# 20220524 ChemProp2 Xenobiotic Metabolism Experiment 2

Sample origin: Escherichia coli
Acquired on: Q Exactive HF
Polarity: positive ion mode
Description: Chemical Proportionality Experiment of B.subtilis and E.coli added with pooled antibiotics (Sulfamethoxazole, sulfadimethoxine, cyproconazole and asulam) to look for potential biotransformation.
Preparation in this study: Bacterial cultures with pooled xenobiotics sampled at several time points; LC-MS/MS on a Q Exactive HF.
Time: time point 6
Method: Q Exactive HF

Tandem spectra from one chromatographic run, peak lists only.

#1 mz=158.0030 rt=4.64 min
57.070 2
72.081 6
78.998 8
97.008 35
102.092 4
106.992 22
113.060 6
125.003 100
148.018 4

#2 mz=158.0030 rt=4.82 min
57.070 3
72.081 6
78.998 10
97.008 33
102.091 4
106.992 21
113.060 5
125.003 100
148.018 4

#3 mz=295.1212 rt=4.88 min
70.041 100
71.038 8
71.044 15
127.012 15
128.016 12
295.121 11

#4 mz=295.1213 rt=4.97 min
70.041 100
71.038 8
71.044 15
127.012 15
128.016 12
295.122 9

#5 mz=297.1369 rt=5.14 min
70.041 100
71.037 7
71.044 15
127.012 10
128.016 8
297.137 7

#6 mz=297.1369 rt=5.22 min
70.041 100
71.038 7
71.044 15
127.012 10
128.016 7
133.065 3
220.985 2
297.137 7

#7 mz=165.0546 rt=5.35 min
79.055 3
81.071 1
83.061 2
95.049 1
107.013 1
107.049 2
107.061 3
109.065 1
109.102 1
122.037 7
124.087 3
125.060 1
133.126 1
135.044 2
148.087 2
150.031 13
165.055 100

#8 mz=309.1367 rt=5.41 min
51.897 4
55.055 4
69.045 4
70.041 100
71.037 6
71.044 13
80.948 8
123.024 73
127.012 17
128.016 12
153.170 4
224.830 9
224.976 4
309.135 30

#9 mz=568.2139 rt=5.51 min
55.984 6
62.982 7
81.907 6
122.130 6
124.938 12
167.980 34
185.991 7
224.840 11
449.204 100
510.255 46

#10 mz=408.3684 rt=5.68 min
57.070 7
62.048 3
68.916 2
71.037 3
74.097 100
81.974 3
133.064 3
164.964 3
218.999 11
219.026 11
340.786 3

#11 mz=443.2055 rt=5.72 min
142.939 29
218.204 33
218.231 12
238.272 5
303.316 5
363.255 6
443.204 100

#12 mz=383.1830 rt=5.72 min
51.909 5
80.948 8
168.804 7
218.789 37
218.816 10
244.904 5
245.173 6
303.344 9
383.183 100

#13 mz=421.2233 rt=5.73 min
80.948 12
90.977 14
115.032 4
146.981 6
158.963 5
208.247 4
224.849 9
321.144 6
341.266 100

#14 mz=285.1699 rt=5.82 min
153.003 9
155.019 19
171.014 100
217.850 31
221.103 6
237.097 15

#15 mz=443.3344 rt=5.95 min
53.975 4
62.982 5
64.064 4
189.069 4
220.098 19
273.786 4
299.871 4
317.205 24
393.700 4
443.338 100

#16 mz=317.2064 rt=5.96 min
62.982 100
104.993 9
106.087 3
167.873 3
317.206 80

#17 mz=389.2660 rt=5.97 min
84.916 6
123.042 7
272.090 6
292.055 5
303.325 11
389.264 100

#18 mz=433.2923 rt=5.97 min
57.071 7
71.086 13
126.110 7
149.023 10
244.081 7
303.336 11
433.292 100

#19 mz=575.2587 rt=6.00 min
103.090 4
224.864 11
507.192 8
507.271 100

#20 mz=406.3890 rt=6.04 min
57.070 9
74.097 100
218.258 18
303.318 7
332.234 5
346.151 5

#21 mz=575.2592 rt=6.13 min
143.910 12
165.937 12
218.755 100
220.068 12
410.038 12
507.272 96

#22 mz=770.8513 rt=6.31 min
55.896 4
90.977 56
112.031 4
156.141 4
158.964 54
219.172 16
219.199 20
226.951 100
303.319 6
357.189 5
362.925 10
578.259 5
748.177 5
757.943 6

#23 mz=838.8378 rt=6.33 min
89.878 6
90.977 43
103.075 6
128.079 5
158.964 52
159.005 5
222.094 21
226.951 100
233.909 5
362.924 11
504.315 6
524.260 5
617.596 5

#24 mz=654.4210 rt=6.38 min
122.106 6
190.171 7
303.318 10
501.376 100
546.448 6
602.986 7

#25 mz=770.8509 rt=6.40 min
90.977 54
158.964 45
199.168 10
220.969 13
220.994 7
222.276 4
226.951 100
226.976 9
303.324 6
362.926 8

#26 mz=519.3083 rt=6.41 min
72.081 4
93.104 5
218.256 17
303.318 7
303.351 5
407.254 6
464.185 5
519.310 100

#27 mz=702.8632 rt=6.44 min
70.081 3
90.977 69
158.964 58
224.875 9
224.897 5
226.951 100
541.866 4

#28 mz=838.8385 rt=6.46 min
90.977 49
97.971 5
158.964 49
223.043 12
223.065 10
226.952 100
234.044 6
362.925 17
556.723 6

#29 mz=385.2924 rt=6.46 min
82.079 5
158.943 6
207.254 6
221.070 26
277.244 6
385.293 100

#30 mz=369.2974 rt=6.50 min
96.922 14
184.890 7
222.016 6
303.304 7
303.339 11
369.299 100

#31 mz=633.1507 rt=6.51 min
56.907 3
209.900 3
220.217 20
619.395 3
633.150 100

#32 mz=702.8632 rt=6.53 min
66.956 3
90.977 71
158.964 65
226.951 100
303.348 3
362.927 6

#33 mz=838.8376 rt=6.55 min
90.977 46
94.081 5
128.870 5
158.964 51
218.049 5
223.061 11
226.952 100
362.927 12
430.909 6
452.458 7
609.014 6
733.432 5

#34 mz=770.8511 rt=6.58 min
90.977 59
158.964 53
226.952 100
303.341 8
362.926 10

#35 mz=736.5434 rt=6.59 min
74.097 100
132.073 6
170.822 6
303.307 7
303.344 12
439.202 9
495.266 8

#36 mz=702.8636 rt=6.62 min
90.977 60
158.964 62
226.951 100
302.269 3
303.343 3
362.926 6
498.992 3

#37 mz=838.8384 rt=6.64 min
90.977 49
158.964 63
226.951 100
303.340 11
362.926 16
597.995 5

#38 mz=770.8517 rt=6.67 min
60.980 4
90.977 67
158.964 67
224.880 6
226.952 100
226.977 8
362.926 10
380.265 4
440.662 4
627.522 5

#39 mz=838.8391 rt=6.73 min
90.977 43
105.948 5
115.001 5
158.964 48
179.176 5
226.951 100
294.940 6
303.328 4
362.926 17
408.345 5
528.446 5
594.582 5
664.152 6
717.945 5

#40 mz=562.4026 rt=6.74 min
56.003 3
57.071 15
68.945 3
74.097 100
89.915 3
100.957 3
103.119 4
303.330 7
377.186 5
418.167 4
489.435 4
562.398 7
